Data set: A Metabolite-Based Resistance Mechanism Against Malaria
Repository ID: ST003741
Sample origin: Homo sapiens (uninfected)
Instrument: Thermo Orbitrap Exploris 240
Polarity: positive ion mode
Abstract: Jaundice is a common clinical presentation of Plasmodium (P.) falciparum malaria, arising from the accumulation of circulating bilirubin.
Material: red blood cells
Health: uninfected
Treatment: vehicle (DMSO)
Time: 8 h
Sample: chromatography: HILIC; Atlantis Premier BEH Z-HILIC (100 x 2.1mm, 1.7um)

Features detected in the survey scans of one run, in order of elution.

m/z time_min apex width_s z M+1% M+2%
144.9566 6.89 6.2e4 74 - - -
220.0110 6.89 5.9e4 11 - - -
122.0995 6.90 1.4e5 9 - - -
171.1489 6.92 2.4e5 57 - - -
182.0784 6.93 6.6e5 6 1 8 -
175.1155 6.93 3.3e5 4 - - -
200.1213 6.93 2.5e5 14 - - -
204.1034 6.95 9.0e4 12 - - -
219.1449 6.95 7.5e4 8 - - -
204.1337 6.97 5.2e5 9 1 10 -
130.1588 6.97 4.2e5 69 - - -
88.0755 6.97 4.1e5 23 - - -
172.1329 6.97 3.1e5 12 - - -
139.1228 6.97 2.6e5 50 - - -
115.1228 6.97 2.5e5 24 - - -
184.1329 6.97 1.3e5 12 1 15 -
194.1172 6.98 4.6e5 3 - - -
218.1496 6.98 4.6e5 9 1 8 -
242.1517 6.98 1.2e5 74 - - -
100.1119 7.00 1.7e5 45 - - -
100.0755 7.00 1.4e5 7 - - -
362.2280 7.00 1.0e5 6 - - -
167.0125 7.00 6.4e4 80 - - -
184.9852 7.01 3.5e5 120 1 9 41
146.0809 7.01 2.1e5 6 - - -
106.0860 7.01 1.9e5 18 - - -
185.1281 7.01 1.6e5 7 - - -
225.1206 7.01 1.2e5 7 - - -
241.0945 7.01 8.3e4 7 - - -
221.0918 7.01 7.5e4 11 - - -
125.1071 7.01 6.2e4 50 - - -
204.1361 7.03 1.7e5 5 - - -
241.1468 7.03 1.1e5 44 - - -
174.1069 7.03 9.1e4 9 - - -
194.1383 7.04 2.4e5 12 1 9 -
74.0599 7.04 7.9e4 104 - - -
203.2226 7.06 2.7e5 17 - - -
114.0660 7.06 2.5e5 19 - - -
106.0861 7.06 2.2e5 5 - - -
204.1227 7.06 1.9e5 25 - - -
64.0156 7.06 1.6e5 16 - - -
174.1161 7.06 1.2e5 10 - - -
202.1434 7.06 8.4e4 10 - - -
175.1438 7.07 3.9e5 6 1 9 -
116.0678 7.07 1.7e5 3 - - -
261.1304 7.09 6.9e4 30 - - -
146.0809 7.11 4.5e5 5 1 7 -
196.0941 7.11 1.8e5 7 - - -
116.0676 7.11 1.7e5 3 - - -
212.0680 7.11 9.1e4 8 - - -
175.1092 7.11 6.1e4 9 - - -
146.0810 7.12 4.2e5 7 1 7 -
116.0729 7.12 2.2e5 9 - - -
174.1083 7.12 1.1e5 5 - - -
116.0655 7.12 9.4e4 7 - - -
174.1076 7.12 8.3e4 12 - - -
74.0784 7.14 5.6e5 8 - - -
120.0838 7.14 3.5e5 9 - - -
116.0733 7.14 2.5e5 7 - - -
64.0156 7.14 2.0e5 5 - - -
170.9696 7.14 1.8e5 7 - - -
158.0922 7.14 1.8e5 8 - - -
160.0343 7.14 1.2e5 7 - - -
186.9435 7.14 7.9e4 10 - - -
176.0081 7.14 6.5e4 7 - - -
316.0723 7.14 6.0e4 6 - - -
278.1165 7.15 2.6e5 10 - - -
601.3183 7.15 8.6e4 7 - - -
276.1437 7.15 6.4e4 6 - - -
731.2388 7.15 6.2e4 7 1 72 -
225.1264 7.15 6.0e4 60 - - -
72.0807 7.17 2.6e5 6 - - -
228.1591 7.17 9.1e4 8 - - -
203.2227 7.20 3.7e5 9 1 14 -
176.1278 7.20 3.0e5 7 - - -
188.1278 7.21 5.0e5 13 - - -
115.1228 7.23 3.0e5 12 - - -
114.0912 7.24 1.2e5 41 - - -
240.1802 7.24 1.1e5 33 - - -
241.1479 7.24 9.1e4 22 - - -
170.1173 7.26 5.5e5 6 1 9 -
194.1173 7.26 5.1e5 25 - - -
113.1071 7.26 3.6e5 20 - - -
83.0602 7.26 2.1e5 21 - - -
100.1119 7.26 1.4e5 17 - - -
190.1435 7.28 1.0e5 6 - - -
64.0157 7.29 2.2e5 19 - - -
162.1070 7.29 1.6e5 9 - - -
162.1075 7.31 2.2e5 10 - - -
72.0807 7.32 2.5e5 6 - - -
116.1068 7.32 6.1e4 22 - - -
164.1188 7.34 1.4e5 9 1 21 -
217.1043 7.34 9.6e4 31 - - -
241.1465 7.34 8.4e4 27 - - -
184.0941 7.35 4.3e5 10 - - -
409.1535 7.35 1.1e5 5 1 21 -
162.1024 7.35 7.2e4 5 - - -
162.1210 7.35 7.1e4 4 - - -
162.1220 7.35 6.0e4 7 - - -
194.1172 7.37 5.1e5 15 - - -
